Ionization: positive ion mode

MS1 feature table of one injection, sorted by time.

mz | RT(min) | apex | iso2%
532.891 | 2.50 | 1.0e4 | -
514.917 | 2.50 | 8.3e3 | -
399.920 | 2.50 | 6.3e3 | -
128.019 | 2.51 | 1.5e4 | -
344.178 | 2.51 | 5.3e3 | -
188.071 | 2.51 | 2.2e4 | -
247.144 | 2.51 | 1.6e4 | -
285.100 | 2.51 | 1.5e4 | -
344.182 | 2.51 | 6.7e3 | -
146.059 | 2.51 | 4.4e3 | -
241.980 | 2.52 | 3.4e4 | -
198.940 | 2.52 | 1.9e4 | -
318.879 | 2.52 | 1.3e4 | -
273.955 | 2.52 | 1.3e4 | -
280.099 | 2.52 | 9.9e3 | -
151.034 | 2.52 | 8.9e3 | -
100.112 | 2.52 | 7.7e3 | -
77.038 | 2.52 | 6.2e3 | -
120.080 | 2.52 | 6.0e3 | -
585.374 | 2.52 | 1.2e4 | -
210.054 | 2.52 | 7.9e3 | -
257.975 | 2.52 | 5.4e3 | -
126.989 | 2.52 | 4.8e3 | -
540.780 | 2.52 | 4.4e3 | -
293.193 | 2.52 | 3.8e3 | -
429.204 | 2.53 | 1.5e4 | -
523.234 | 2.53 | 1.0e4 | -
765.367 | 2.53 | 9.1e3 | -
392.680 | 2.53 | 8.9e3 | -
392.930 | 2.53 | 7.0e3 | -
324.084 | 2.53 | 5.9e3 | -
295.129 | 2.54 | 2.7e4 | -
166.086 | 2.54 | 4.3e3 | -
472.794 | 2.54 | 6.3e3 | -
820.908 | 2.54 | 6.3e3 | -
396.877 | 2.54 | 4.2e3 | -
130.158 | 2.55 | 1.1e4 | -
560.253 | 2.55 | 9.4e3 | -
820.898 | 2.55 | 8.2e3 | -
667.580 | 2.55 | 4.5e3 | -
667.324 | 2.56 | 7.1e3 | -
667.572 | 2.56 | 6.4e3 | -
327.201 | 2.56 | 3.0e4 | -
344.227 | 2.56 | 2.0e4 | -
365.155 | 2.56 | 5.5e3 | -
600.117 | 2.56 | 5.0e3 | -
667.070 | 2.56 | 4.8e3 | -
600.314 | 2.56 | 4.7e3 | -
500.429 | 2.56 | 4.4e3 | -
481.219 | 2.56 | 4.3e3 | -
328.199 | 2.56 | 4.1e3 | -
272.933 | 2.57 | 7.7e3 | -
118.121 | 2.57 | 6.0e3 | -
548.265 | 2.57 | 4.4e3 | -
255.945 | 2.58 | 1.4e4 | -
547.754 | 2.58 | 5.9e3 | -
236.073 | 2.58 | 4.6e3 | -
450.760 | 2.58 | 1.3e4 | -
126.994 | 2.58 | 4.9e3 | -
246.170 | 2.59 | 2.4e4 | -
797.907 | 2.59 | 4.0e3 | -
268.063 | 2.60 | 8.2e3 | -
684.351 | 2.60 | 6.2e3 | -
538.424 | 2.60 | 5.4e3 | -
753.396 | 2.60 | 5.1e3 | -
684.067 | 2.60 | 4.7e3 | -
538.281 | 2.60 | 4.7e3 | -
222.058 | 2.60 | 4.5e3 | -
684.214 | 2.60 | 4.5e3 | -
797.739 | 2.60 | 4.1e3 | -
627.661 | 2.60 | 4.0e3 | -
753.196 | 2.60 | 3.9e3 | -
363.162 | 2.60 | 3.9e3 | -
925.082 | 2.60 | 3.4e4 | -
791.911 | 2.60 | 3.0e4 | -
578.056 | 2.60 | 3.0e4 | -
776.891 | 2.60 | 2.4e4 | -
578.805 | 2.60 | 2.2e4 | -
594.312 | 2.60 | 1.9e4 | -
925.281 | 2.60 | 1.9e4 | -
666.193 | 2.60 | 1.8e4 | -
594.440 | 2.60 | 1.8e4 | -
924.273 | 2.60 | 1.7e4 | -
932.265 | 2.60 | 1.6e4 | -
666.341 | 2.60 | 1.5e4 | -
932.465 | 2.60 | 1.5e4 | -
621.195 | 2.60 | 1.5e4 | -
666.054 | 2.60 | 1.5e4 | -
678.788 | 2.60 | 1.4e4 | -
594.563 | 2.60 | 1.3e4 | -
932.066 | 2.60 | 1.3e4 | -
932.665 | 2.60 | 1.3e4 | -
679.639 | 2.60 | 1.3e4 | -
666.484 | 2.60 | 1.1e4 | -
783.237 | 2.60 | 1.1e4 | -
776.726 | 2.60 | 1.1e4 | -
950.484 | 2.60 | 1.0e4 | -
628.007 | 2.60 | 9.4e3 | -
621.704 | 2.60 | 9.1e3 | -
783.392 | 2.60 | 8.3e3 | -
